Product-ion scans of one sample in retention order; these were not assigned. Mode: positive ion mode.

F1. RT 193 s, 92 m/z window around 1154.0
{"mz": [689.355, 711.321, 734.372, 747.610, 872.023, 888.643, 899.986, 901.022, 903.645, 912.556, 920.046, 945.942, 959.310, 995.443],
 "y": [583, 740, 677, 683, 820, 828, 625, 1000, 667, 629, 589, 598, 602, 788]}

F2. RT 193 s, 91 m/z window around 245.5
{"mz": [207.030, 221.092, 223.061, 235.765, 252.631, 253.640, 258.644, 259.155, 262.148, 267.059, 279.159, 281.048, 284.837, 286.163],
 "y": [289, 526, 691, 740, 439, 860, 305, 438, 315, 469, 275, 367, 450, 1000]}

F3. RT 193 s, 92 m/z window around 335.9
{"mz": [221.127, 249.121, 281.048, 297.080, 334.173, 334.677, 335.177, 351.284, 419.222, 420.225, 566.288],
 "y": [179, 52, 63, 44, 1000, 261, 64, 51, 354, 64, 89]}

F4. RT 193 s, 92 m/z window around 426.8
{"mz": [386.195, 387.193, 388.206, 402.192, 403.197, 404.206, 408.238, 409.241, 410.242, 414.231, 419.221, 420.226, 422.239, 426.754],
 "y": [144, 341, 165, 303, 74, 119, 1000, 234, 70, 248, 420, 102, 296, 56]}

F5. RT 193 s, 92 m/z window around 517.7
{"mz": [286.175, 441.796, 442.798, 445.794, 459.804, 489.261, 490.265, 505.266, 506.272, 507.267, 509.264, 511.251, 517.305, 566.288],
 "y": [172, 957, 361, 331, 284, 1000, 231, 178, 476, 145, 173, 142, 250, 525]}

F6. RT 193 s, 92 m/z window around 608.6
{"mz": [441.791, 484.722, 500.843, 502.656, 505.683, 528.657, 548.714, 554.712, 566.285, 567.295, 568.290, 576.270, 591.331, 609.301],
 "y": [49, 60, 49, 55, 49, 58, 66, 49, 1000, 410, 73, 48, 46, 83]}

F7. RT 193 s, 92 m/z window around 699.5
{"mz": [419.223, 667.338, 668.341, 669.339, 689.317],
 "y": [53, 1000, 327, 56, 95]}

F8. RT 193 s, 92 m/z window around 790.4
{"mz": [588.204, 632.199, 633.206, 639.210, 655.188, 677.222, 683.228, 698.220, 699.202, 707.135, 709.131, 711.298, 725.179, 768.388],
 "y": [220, 198, 365, 1000, 432, 291, 198, 200, 320, 201, 234, 323, 236, 201]}

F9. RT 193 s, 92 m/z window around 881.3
{"mz": [639.205, 639.243, 640.223, 643.564, 667.273, 691.168, 701.150, 707.125, 713.139, 728.069, 734.075, 771.558, 775.196, 813.384],
 "y": [872, 425, 1000, 576, 434, 464, 579, 403, 854, 544, 410, 420, 445, 432]}

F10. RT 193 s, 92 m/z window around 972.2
{"mz": [708.006, 711.463, 715.132, 720.946, 744.616, 757.167, 758.456, 759.809, 781.444, 793.096, 820.666, 829.078, 832.586, 841.467],
 "y": [571, 954, 574, 576, 521, 591, 624, 657, 1000, 537, 615, 549, 619, 623]}

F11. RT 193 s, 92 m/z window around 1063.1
{"mz": [168.063, 623.239, 713.130, 747.081, 779.102, 780.888, 783.313, 796.517, 801.377, 846.506, 853.988, 874.567, 875.500, 969.338],
 "y": [816, 885, 841, 861, 879, 770, 881, 1000, 780, 802, 805, 932, 815, 980]}

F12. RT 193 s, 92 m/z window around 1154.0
{"mz": [765.036, 765.085, 769.399, 810.995, 814.107, 819.538, 825.360, 853.036, 859.401, 860.530, 884.632, 888.092, 920.060, 951.359],
 "y": [620, 496, 622, 447, 512, 513, 451, 589, 657, 460, 1000, 534, 544, 553]}

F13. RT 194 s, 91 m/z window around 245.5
{"mz": [149.020, 182.960, 207.030, 217.103, 221.090, 223.060, 235.766, 249.050, 253.642, 267.060, 279.159, 281.049, 284.840, 286.163],
 "y": [302, 299, 322, 241, 428, 966, 618, 238, 329, 717, 322, 417, 538, 1000]}

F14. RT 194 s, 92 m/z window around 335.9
{"mz": [221.126, 249.120, 281.047, 297.079, 334.173, 334.676, 335.175, 351.282, 419.222, 420.223, 566.287],
 "y": [196, 64, 105, 76, 1000, 287, 70, 117, 396, 76, 100]}

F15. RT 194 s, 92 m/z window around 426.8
{"mz": [386.193, 387.190, 388.204, 402.190, 404.205, 408.237, 409.237, 414.230, 415.230, 419.220, 422.247, 426.752, 439.236, 449.223],
 "y": [270, 484, 202, 356, 209, 1000, 242, 674, 147, 441, 606, 105, 107, 110]}

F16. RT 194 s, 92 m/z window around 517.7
{"mz": [187.139, 215.135, 275.128, 286.173, 371.789, 441.796, 442.792, 443.796, 445.795, 459.807, 489.263, 490.267, 506.272, 566.288],
 "y": [141, 116, 120, 201, 119, 734, 231, 146, 276, 151, 1000, 248, 147, 174]}

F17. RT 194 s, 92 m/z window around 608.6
{"mz": [204.083, 355.062, 437.696, 484.175, 489.821, 566.292, 567.288, 568.294, 585.293, 588.318, 602.302, 603.326, 821.418, 888.474],
 "y": [88, 118, 80, 84, 91, 1000, 341, 111, 86, 120, 151, 138, 86, 155]}

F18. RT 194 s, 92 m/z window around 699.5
{"mz": [419.216, 667.339, 668.342, 669.339, 689.317],
 "y": [51, 1000, 334, 51, 109]}

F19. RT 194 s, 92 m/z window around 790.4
{"mz": [639.215, 655.179, 656.183, 670.140, 672.145, 676.220, 677.231, 683.243, 698.223, 699.221, 707.111, 723.177, 788.212, 795.181],
 "y": [1000, 304, 291, 294, 268, 362, 269, 270, 300, 478, 315, 444, 261, 378]}

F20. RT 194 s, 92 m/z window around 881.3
{"mz": [204.083, 613.562, 639.203, 650.789, 693.581, 710.074, 732.120, 767.154, 781.031, 852.490, 853.509, 877.940, 888.451, 897.434],
 "y": [1000, 558, 633, 575, 593, 601, 610, 624, 560, 658, 585, 964, 896, 675]}

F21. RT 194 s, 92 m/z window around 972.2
{"mz": [204.086, 366.138, 698.505, 705.291, 718.617, 719.165, 742.073, 745.208, 746.521, 760.018, 786.619, 842.410, 882.081, 995.344],
 "y": [538, 511, 578, 1000, 586, 521, 529, 497, 531, 770, 477, 564, 649, 690]}

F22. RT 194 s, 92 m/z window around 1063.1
{"mz": [204.083, 755.109, 756.618, 801.575, 808.617, 826.673, 828.534, 857.981, 867.653, 873.132, 883.919, 928.383, 945.596, 956.407],
 "y": [873, 987, 741, 916, 715, 826, 931, 789, 847, 956, 641, 766, 994, 1000]}

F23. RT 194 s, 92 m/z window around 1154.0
{"mz": [723.448, 769.977, 836.728, 837.534, 841.616, 914.369, 915.172, 925.352, 939.346, 944.510, 972.137, 999.382, 1028.539, 1059.407],
 "y": [649, 669, 897, 599, 1000, 834, 625, 734, 845, 636, 860, 545, 553, 673]}

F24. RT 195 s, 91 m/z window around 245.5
{"mz": [141.956, 149.022, 205.082, 207.029, 217.103, 221.088, 223.062, 235.770, 267.059, 268.158, 279.156, 281.052, 284.838, 286.163],
 "y": [249, 417, 241, 440, 238, 251, 987, 271, 719, 472, 266, 628, 409, 1000]}

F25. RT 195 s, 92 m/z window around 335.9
{"mz": [221.126, 281.049, 297.080, 334.173, 334.675, 337.181, 351.284, 351.586, 351.787, 351.988, 373.265, 419.222, 420.222, 566.288],
 "y": [198, 214, 144, 1000, 308, 71, 272, 339, 225, 117, 104, 360, 83, 96]}

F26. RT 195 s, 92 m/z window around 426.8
{"mz": [386.193, 387.192, 388.207, 402.189, 404.205, 408.237, 414.229, 422.242, 439.230, 439.478, 439.732, 439.982, 547.606, 547.940],
 "y": [102, 88, 90, 81, 89, 173, 214, 155, 1000, 673, 357, 122, 107, 82]}

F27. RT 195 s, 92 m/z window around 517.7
{"mz": [286.175, 357.211, 371.790, 441.799, 442.798, 443.800, 445.794, 446.793, 459.810, 460.809, 488.266, 489.262, 490.274, 509.271],
 "y": [174, 130, 110, 1000, 342, 241, 256, 143, 212, 114, 112, 929, 185, 111]}

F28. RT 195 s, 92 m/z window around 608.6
{"mz": [566.293, 585.297, 585.318, 585.633, 585.659, 585.970, 586.315, 588.336, 740.896, 753.344, 820.917, 821.417, 888.467, 889.494],
 "y": [323, 1000, 450, 777, 300, 502, 153, 209, 274, 154, 151, 152, 309, 179]}

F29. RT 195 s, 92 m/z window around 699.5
{"mz": [667.338, 668.342, 669.343, 673.357, 689.318, 705.282, 707.338],
 "y": [1000, 302, 69, 82, 102, 56, 60]}

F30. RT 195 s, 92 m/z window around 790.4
{"mz": [204.081, 484.197, 632.195, 655.174, 659.832, 673.583, 683.650, 687.273, 704.897, 705.281, 720.831, 725.242, 829.429, 829.454],
 "y": [636, 573, 936, 793, 765, 772, 583, 780, 593, 659, 866, 735, 607, 1000]}

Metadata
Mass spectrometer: TripleTOF 6600
